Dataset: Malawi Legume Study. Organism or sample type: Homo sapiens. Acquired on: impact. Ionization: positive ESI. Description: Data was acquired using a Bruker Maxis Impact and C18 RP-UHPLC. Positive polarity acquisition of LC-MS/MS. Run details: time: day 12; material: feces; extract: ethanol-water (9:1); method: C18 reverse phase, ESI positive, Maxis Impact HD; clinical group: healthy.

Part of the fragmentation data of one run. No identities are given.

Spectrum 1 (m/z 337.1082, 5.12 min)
strong (>30%): 337.105
medium (5-30%): 85.028 130.869 246.174 257.910 273.873 275.842 296.038 299.239 328.040 329.175 329.657 331.918 335.217

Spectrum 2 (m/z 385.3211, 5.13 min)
strong (>30%): 385.319
medium (5-30%): 115.087 133.099 158.090 175.119 190.960 266.086 293.211 294.214 326.168 343.874 344.025 349.053 383.254

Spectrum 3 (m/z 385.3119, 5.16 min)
strong (>30%): 115.086 175.122 189.167 303.096 311.068 328.149 368.293 370.067 383.258 383.350
medium (5-30%): 158.084 162.111 184.162 213.172

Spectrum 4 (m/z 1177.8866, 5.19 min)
strong (>30%): 357.280 785.594
medium (5-30%): 358.284 375.291 786.598
weak (<5%): 339.270 787.602

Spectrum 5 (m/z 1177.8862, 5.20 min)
strong (>30%): 357.281 785.594
medium (5-30%): 358.284 375.291 786.597
weak (<5%): 359.288 787.605

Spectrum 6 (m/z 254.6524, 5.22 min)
strong (>30%): 234.138 243.142
medium (5-30%): 85.027 117.072 142.051 144.070 171.091 173.097 191.112 192.112 197.098 207.126 216.124 225.128

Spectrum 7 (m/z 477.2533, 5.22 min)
strong (>30%): 449.260 467.274
medium (5-30%): 395.225 413.240 414.240 415.286 431.251 449.187 450.261 451.263 468.270 477.260
weak (<5%): 415.245 432.257

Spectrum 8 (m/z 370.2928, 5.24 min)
strong (>30%): 370.297
medium (5-30%): 85.027 195.138 247.778 268.267 269.268 283.148 302.128 368.249 368.280
weak (<5%): 192.182 247.934 261.037 355.227

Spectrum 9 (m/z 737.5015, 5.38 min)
strong (>30%): 737.500
medium (5-30%): 184.077 233.196 296.940 299.199 315.964 349.173 437.193 437.876 451.476 456.201 458.337 553.076 702.785

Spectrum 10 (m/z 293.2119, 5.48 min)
strong (>30%): 293.214
medium (5-30%): 120.080 134.945 147.058 160.045 166.089 177.160 182.978 194.091 208.006 214.042 241.167 265.131 284.946

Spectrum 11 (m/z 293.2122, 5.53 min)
strong (>30%): 293.212
medium (5-30%): 82.072 86.102 95.087 117.066 118.918 120.080 125.031 141.029 203.882 219.918 238.068 264.938 267.998

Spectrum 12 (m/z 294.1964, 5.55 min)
strong (>30%): 112.028 203.113 294.198
medium (5-30%): 120.080 121.034 122.039 131.003 149.010 167.021 212.105 223.050 239.126 257.145 275.158

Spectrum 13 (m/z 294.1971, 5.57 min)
strong (>30%): 112.029 203.114 294.198
medium (5-30%): 85.101 95.086 121.033 131.002 149.014 167.023 183.173 223.052 275.157 277.179
weak (<5%): 257.145

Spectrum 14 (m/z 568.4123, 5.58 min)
strong (>30%): 203.114 294.197 294.699 297.205 431.305
medium (5-30%): 112.028 223.051 275.152 298.210 331.174 349.191 431.806 432.308
weak (<5%): 295.201

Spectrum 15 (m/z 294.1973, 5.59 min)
strong (>30%): 112.030 203.111 294.197
medium (5-30%): 85.099 121.035 131.002 149.014 167.028 223.050 257.143 275.156 277.181
weak (<5%): 81.070 276.159

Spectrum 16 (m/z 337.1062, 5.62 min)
strong (>30%): 337.103
medium (5-30%): 133.063 203.064 215.054 224.101 245.230 247.117 261.103 265.994 273.196 278.122 317.186 318.183 335.188

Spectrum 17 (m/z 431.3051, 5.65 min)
strong (>30%): 294.198 294.700
medium (5-30%): 112.027 149.014 203.113 223.050 275.154 295.198 303.203 331.176 349.193
weak (<5%): 183.171 296.195 329.201

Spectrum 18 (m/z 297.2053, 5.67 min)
strong (>30%): 295.223 297.205
medium (5-30%): 237.222 255.232
weak (<5%): 93.072 141.132 149.133 164.158 219.213 256.977 282.278 286.126

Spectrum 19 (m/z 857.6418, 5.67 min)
strong (>30%): 311.191 329.202 347.212 583.427 584.430
medium (5-30%): 293.179 312.194 317.209 330.205 585.408 586.411
weak (<5%): 348.216

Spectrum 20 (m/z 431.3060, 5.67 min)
strong (>30%): 294.198 294.701
medium (5-30%): 149.012 223.049 255.233 257.146 275.157 276.158 295.204 296.196 311.192 329.204 331.187 347.213

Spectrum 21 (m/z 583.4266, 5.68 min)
strong (>30%): 311.190 329.201 347.211 583.430
medium (5-30%): 293.183 312.198 330.203 345.202 347.176 348.211 357.034 357.124 581.315 581.417

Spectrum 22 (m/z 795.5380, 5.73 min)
strong (>30%): 795.545
medium (5-30%): 254.964 263.099 357.061 359.021 407.180 468.051 522.992 581.699 670.101 685.222 715.560 791.604 792.658

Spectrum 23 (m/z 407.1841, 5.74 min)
strong (>30%): 407.189
medium (5-30%): 93.069 132.089 134.070 180.961 250.034 259.810 269.077 275.155 319.140 359.246 366.168 374.046 395.294

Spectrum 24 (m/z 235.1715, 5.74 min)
strong (>30%): 235.174
medium (5-30%): 123.046 151.013 160.988 179.007 180.099 190.988 207.019 220.124
weak (<5%): 133.065

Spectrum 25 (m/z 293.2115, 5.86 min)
strong (>30%): 293.211
medium (5-30%): 79.054 99.047 120.081 121.102 130.991 144.063 167.143 238.077 246.859 261.154 270.097 272.120 277.120

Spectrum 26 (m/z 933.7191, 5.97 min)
strong (>30%): 337.210 355.221 635.465 636.469
medium (5-30%): 243.095 261.105 319.200 338.214 343.227 356.224 373.232 637.471
weak (<5%): 357.223

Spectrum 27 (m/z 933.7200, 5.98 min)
strong (>30%): 337.210 355.222 635.465 636.469
medium (5-30%): 261.105 319.200 338.215 343.228 356.224 373.232 637.471
weak (<5%): 243.093

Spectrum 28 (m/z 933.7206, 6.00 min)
strong (>30%): 337.211 355.222 635.468 636.471
medium (5-30%): 261.105 319.201 338.215 343.225 356.225 373.235 637.469
weak (<5%): 243.094 359.210

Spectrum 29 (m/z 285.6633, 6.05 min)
strong (>30%): 76.040 96.089 109.101 121.069 156.038 173.057 180.961 184.075 202.084 240.111 244.033 265.920 266.086 275.155

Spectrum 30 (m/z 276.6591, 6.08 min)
strong (>30%): 149.023 158.048 167.045 180.960 184.078 268.160
medium (5-30%): 88.080 118.924 131.006 148.027 216.947 254.962 256.132 272.840

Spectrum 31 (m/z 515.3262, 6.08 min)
strong (>30%): 104.109 459.258 515.325
medium (5-30%): 86.097 105.110 146.986 162.951 184.077 198.972 313.280 449.209 460.259 478.337
weak (<5%): 485.781

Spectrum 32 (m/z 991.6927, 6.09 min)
strong (>30%): 184.078 496.350 991.696
medium (5-30%): 104.109 478.341 497.355
weak (<5%): 185.081 313.281 498.355 518.334

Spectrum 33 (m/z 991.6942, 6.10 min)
strong (>30%): 184.078 496.351 991.694
medium (5-30%): 104.109 185.083 478.339 497.354 498.360
weak (<5%): 313.280 510.370 518.336 519.335

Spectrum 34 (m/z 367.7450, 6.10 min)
strong (>30%): 184.077 257.145 275.162 277.162 286.164 293.169
medium (5-30%): 158.042 180.960 240.104 268.152 276.164 297.174 303.163 331.218

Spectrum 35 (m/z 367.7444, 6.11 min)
strong (>30%): 184.078 275.161 277.162 286.165
medium (5-30%): 104.110 216.985 228.983 240.102 257.148 268.153 276.171 293.171 297.170 321.167

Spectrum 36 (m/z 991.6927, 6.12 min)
strong (>30%): 184.078 496.352 991.693
medium (5-30%): 104.110 185.081 478.337 497.354
weak (<5%): 459.260 498.357 518.332

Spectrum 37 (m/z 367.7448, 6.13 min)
strong (>30%): 184.078 275.161 277.160 286.164
medium (5-30%): 104.109 125.002 136.935 158.044 167.049 216.987 257.144 293.169 298.176 303.154

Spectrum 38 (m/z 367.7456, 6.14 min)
strong (>30%): 104.109 184.078 275.162 277.161 286.167
medium (5-30%): 162.953 210.976 239.242 240.107 257.147 268.154 278.165 293.180 303.157

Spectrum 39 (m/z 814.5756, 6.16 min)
strong (>30%): 459.261 518.336
medium (5-30%): 104.109 313.284 460.263 519.339 520.344
weak (<5%): 146.985

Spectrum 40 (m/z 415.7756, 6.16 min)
strong (>30%): 184.078 353.209 371.221 415.776
medium (5-30%): 86.097 104.109 211.908 313.285 335.192 336.203 354.216 355.213 372.232 382.179

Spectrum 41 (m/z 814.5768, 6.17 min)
strong (>30%): 459.263 518.336 519.337
medium (5-30%): 104.109 184.079 313.277
weak (<5%): 146.990 415.218 459.216 460.257 461.262 520.342 552.548

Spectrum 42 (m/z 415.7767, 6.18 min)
strong (>30%): 184.078 353.207 354.213 371.213 415.771
medium (5-30%): 94.999 117.099 163.021 261.073 269.137 330.171 335.199 356.192 376.166

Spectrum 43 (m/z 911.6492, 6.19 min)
strong (>30%): 911.656
medium (5-30%): 104.110 105.112 352.132 375.198 437.207 459.263 518.334 519.352 905.501
weak (<5%): 276.891 412.273 520.347 727.451

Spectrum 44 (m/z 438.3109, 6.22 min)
strong (>30%): 266.290 438.308
medium (5-30%): 104.112 140.072 155.013 236.886 257.793 267.294 284.303 285.287 313.687 334.321 369.160 420.293

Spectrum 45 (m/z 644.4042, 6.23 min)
strong (>30%): 122.064 140.074 188.096 341.317 560.355 608.372 626.375
medium (5-30%): 124.084 152.075 342.326 482.338 517.284 542.350 627.393

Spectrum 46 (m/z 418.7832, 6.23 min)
strong (>30%): 418.780
medium (5-30%): 118.925 137.003 167.028 167.051 185.007 198.975 269.115 274.839 321.203 353.205 359.233 377.185 385.334

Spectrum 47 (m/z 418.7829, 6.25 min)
strong (>30%): 418.782
medium (5-30%): 104.112 146.984 167.049 228.987 240.107 277.165 285.248 303.188 322.233 377.185
weak (<5%): 139.035 304.204 359.202

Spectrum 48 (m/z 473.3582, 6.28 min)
strong (>30%): 322.233 322.734
medium (5-30%): 112.030 217.132 223.053 303.190 323.236
weak (<5%): 131.003 342.750 359.218

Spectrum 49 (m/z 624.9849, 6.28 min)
strong (>30%): 322.233 325.241
medium (5-30%): 112.030 217.132 322.735 326.245 473.359 473.860 622.040
weak (<5%): 223.053 303.191 323.237 474.361

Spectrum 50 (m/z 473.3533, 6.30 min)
strong (>30%): 322.229
medium (5-30%): 112.028 217.129 223.051 303.186 322.730 323.233 342.742
weak (<5%): 131.001 267.169 324.230 339.225 357.230 359.207

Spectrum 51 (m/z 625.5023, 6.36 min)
strong (>30%): 325.237
medium (5-30%): 322.229 322.731 323.257 324.261 326.240 473.353 473.855 622.031
weak (<5%): 217.130 303.187

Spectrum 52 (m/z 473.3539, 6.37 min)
strong (>30%): 322.228 322.731
medium (5-30%): 149.012 217.128 223.051 285.175 303.185 323.236 331.235 342.741 377.225 473.349
weak (<5%): 131.001 359.212

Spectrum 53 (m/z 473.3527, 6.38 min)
strong (>30%): 322.229 322.730
medium (5-30%): 217.128 223.048 303.185 331.238 473.351
weak (<5%): 131.001 149.015 285.178 304.189 323.231 339.223 359.215

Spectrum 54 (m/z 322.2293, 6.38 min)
strong (>30%): 303.182 322.230
medium (5-30%): 112.026 131.003 149.014 217.129 265.250 283.265 285.179 304.190
weak (<5%): 83.085 223.049 247.245 303.263

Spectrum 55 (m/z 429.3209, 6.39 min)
strong (>30%): 429.322
medium (5-30%): 290.167 303.185 387.209 427.210
weak (<5%): 97.098 104.105 228.987 309.294 339.220 340.227 343.941 388.206 398.130

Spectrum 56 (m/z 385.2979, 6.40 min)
strong (>30%): 385.293
medium (5-30%): 130.054 133.105 138.031 145.078 173.131 189.168 231.127 257.142 285.177 303.189 325.248 339.222 375.246

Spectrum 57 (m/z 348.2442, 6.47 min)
strong (>30%): 123.122 131.002 230.134 348.242
medium (5-30%): 83.083 110.104 117.057 207.197 214.091 251.160 301.175 311.196 311.266 333.306

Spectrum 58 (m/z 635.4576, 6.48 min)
strong (>30%): 355.218 373.227 635.460
medium (5-30%): 337.107 337.209 356.221 374.231
weak (<5%): 338.104

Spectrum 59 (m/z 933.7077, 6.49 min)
strong (>30%): 343.224 355.218 373.229 635.458 636.462
medium (5-30%): 337.207 356.221 374.233 637.464 641.475

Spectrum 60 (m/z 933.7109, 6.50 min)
strong (>30%): 343.224 355.218 373.229 635.459 636.463
medium (5-30%): 337.208 356.221 374.231 637.465
weak (<5%): 641.477

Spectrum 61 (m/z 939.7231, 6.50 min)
strong (>30%): 343.224
medium (5-30%): 344.226 636.462 641.476 642.480
weak (<5%): 355.216 356.220 637.464

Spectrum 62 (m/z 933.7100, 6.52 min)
strong (>30%): 355.219 373.226 635.458 636.460
medium (5-30%): 337.211 338.210 343.223 356.218 374.235 637.460 641.472
weak (<5%): 176.029 635.311 665.462

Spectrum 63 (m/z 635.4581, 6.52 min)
strong (>30%): 355.219 356.216 373.228 635.459
medium (5-30%): 129.102 321.244 337.105 337.213 338.115 338.216 357.219 359.208 373.166 374.236

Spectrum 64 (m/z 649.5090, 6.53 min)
strong (>30%): 321.241
medium (5-30%): 318.735 319.229 321.193 322.244 351.253 352.256 508.537
weak (<5%): 318.239 323.254 329.205 355.213 356.221 380.348

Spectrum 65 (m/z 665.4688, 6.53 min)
strong (>30%): 337.103 355.219 373.229 663.463 665.471
medium (5-30%): 313.180 321.252 339.226 352.266 356.220 374.239 522.536 523.526 587.373

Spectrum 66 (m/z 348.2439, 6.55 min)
strong (>30%): 348.247
medium (5-30%): 95.086 193.116 293.181 311.189 311.262 329.204 330.203
weak (<5%): 109.102 167.078 223.047 230.141 237.218 312.182

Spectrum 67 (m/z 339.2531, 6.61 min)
strong (>30%): 293.214 337.105 339.250
medium (5-30%): 99.083 125.100 131.001 143.086 143.162 145.016 147.031 150.994 159.099 317.147 337.068

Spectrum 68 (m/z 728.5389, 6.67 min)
strong (>30%): 374.261 377.268
medium (5-30%): 243.146 337.206 374.761 375.264 378.272 551.401 551.899
weak (<5%): 206.126 552.401

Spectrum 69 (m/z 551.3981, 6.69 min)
strong (>30%): 184.073 374.261 374.760
medium (5-30%): 132.034 177.116 201.899 223.052 319.192 337.202 374.229 393.238 548.374 549.292 551.399

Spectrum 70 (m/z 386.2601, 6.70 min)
strong (>30%): 386.260
medium (5-30%): 112.030 116.031 119.084 149.011 181.102 209.122 218.128 255.150 275.135 337.204 343.197 344.202 367.251

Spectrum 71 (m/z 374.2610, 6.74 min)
strong (>30%): 337.206 374.261
medium (5-30%): 81.069 131.002 149.014 206.129 243.142 263.239 338.211
weak (<5%): 95.084 197.121 319.191 337.166 355.214

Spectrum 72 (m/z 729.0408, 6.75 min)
strong (>30%): 374.261 377.269
medium (5-30%): 337.207 374.763 378.272 551.401 551.900
weak (<5%): 375.265 552.406

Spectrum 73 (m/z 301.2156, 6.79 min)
strong (>30%): 301.212
medium (5-30%): 97.104 99.086 109.101 125.000 133.106 149.139 150.142 151.146 161.135 167.900 242.251 258.044 288.260

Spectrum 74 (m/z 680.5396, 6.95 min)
strong (>30%): 353.268
medium (5-30%): 350.261 350.762 354.271 515.400
weak (<5%): 231.146 515.902

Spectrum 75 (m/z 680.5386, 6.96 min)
strong (>30%): 353.268
medium (5-30%): 231.145 350.261 350.763 354.272 515.400 515.902

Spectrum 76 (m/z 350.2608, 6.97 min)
strong (>30%): 112.029 231.146 350.261
medium (5-30%): 90.013 95.086 121.029 149.019 167.021 223.049 232.147 239.238 313.206 327.166 331.217

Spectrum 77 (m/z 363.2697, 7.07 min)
strong (>30%): 231.143 363.271
medium (5-30%): 112.029 121.024 131.001 133.042 145.069 149.010 206.058 223.056 251.049 339.223 339.292 346.287

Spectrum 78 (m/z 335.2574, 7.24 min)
strong (>30%): 83.088 149.129 151.019 154.028 163.039 165.125 184.984 185.031 207.051 209.046 304.118 333.183 333.281 335.258

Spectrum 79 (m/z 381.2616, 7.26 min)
strong (>30%): 379.283 381.266
medium (5-30%): 95.085 149.081 155.009 243.224 247.171 257.088 277.172 288.120 291.267 347.006 348.337 379.167

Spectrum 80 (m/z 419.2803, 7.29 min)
strong (>30%): 419.282
medium (5-30%): 127.045 133.091 151.076 199.142 216.917 226.952 233.927 239.148 327.240 352.872 363.207 376.154 417.303

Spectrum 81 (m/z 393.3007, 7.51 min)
strong (>30%): 393.300
medium (5-30%): 331.180 367.207
weak (<5%): 83.086 154.963 156.986 158.996 174.991 184.077 221.238 311.167 372.204 372.250 391.225

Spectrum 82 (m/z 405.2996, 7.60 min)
strong (>30%): 405.300
medium (5-30%): 339.221 357.233 360.326 402.898
weak (<5%): 184.069 224.101 245.050 286.104 323.932 358.231 383.130 403.345 403.395

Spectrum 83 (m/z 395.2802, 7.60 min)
strong (>30%): 395.281
medium (5-30%): 393.200 393.298
weak (<5%): 177.160 184.085 230.845 253.112 327.231 329.230 337.113 341.162 349.290 351.199 393.243

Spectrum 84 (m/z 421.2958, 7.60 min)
strong (>30%): 421.295
medium (5-30%): 145.817 321.145 419.282
weak (<5%): 96.084 144.981 162.108 180.991 203.042 278.219 291.028 318.874 329.995 369.183

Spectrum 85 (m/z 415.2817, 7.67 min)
strong (>30%): 327.227 415.279
medium (5-30%): 133.024 155.011 215.107 261.091 261.787 329.234 413.704
weak (<5%): 95.085 220.118 259.951 294.150 347.272

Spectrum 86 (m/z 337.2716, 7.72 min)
strong (>30%): 298.882 337.275
medium (5-30%): 82.945 84.077 132.994 184.892 185.156 198.838 236.874 275.148 290.886 335.188 335.223

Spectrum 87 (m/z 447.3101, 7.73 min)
strong (>30%): 447.313
medium (5-30%): 88.037 184.076 215.057 235.105 316.113 391.110 401.263 416.182 445.260 445.290 445.381

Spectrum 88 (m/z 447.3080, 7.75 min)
strong (>30%): 447.309
medium (5-30%): 309.126 445.247
weak (<5%): 82.946 138.052 171.050 179.040 188.928 241.957 261.271 377.214

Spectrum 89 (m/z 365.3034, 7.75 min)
strong (>30%): 365.303
medium (5-30%): 99.122 149.025 195.066 211.067 265.054 324.321 349.325
weak (<5%): 168.041 223.886 295.058 298.120 325.122 349.015

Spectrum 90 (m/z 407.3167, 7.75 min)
strong (>30%): 407.315
medium (5-30%): 80.948 116.976 117.963 155.002 165.052 167.038 184.075 255.052 264.267 345.236 365.291 377.294 405.293

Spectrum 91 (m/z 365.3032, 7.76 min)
strong (>30%): 365.304
medium (5-30%): 87.083 90.981 99.117 140.054 149.023 157.017 158.963 168.041 213.032 328.195 348.325 363.277
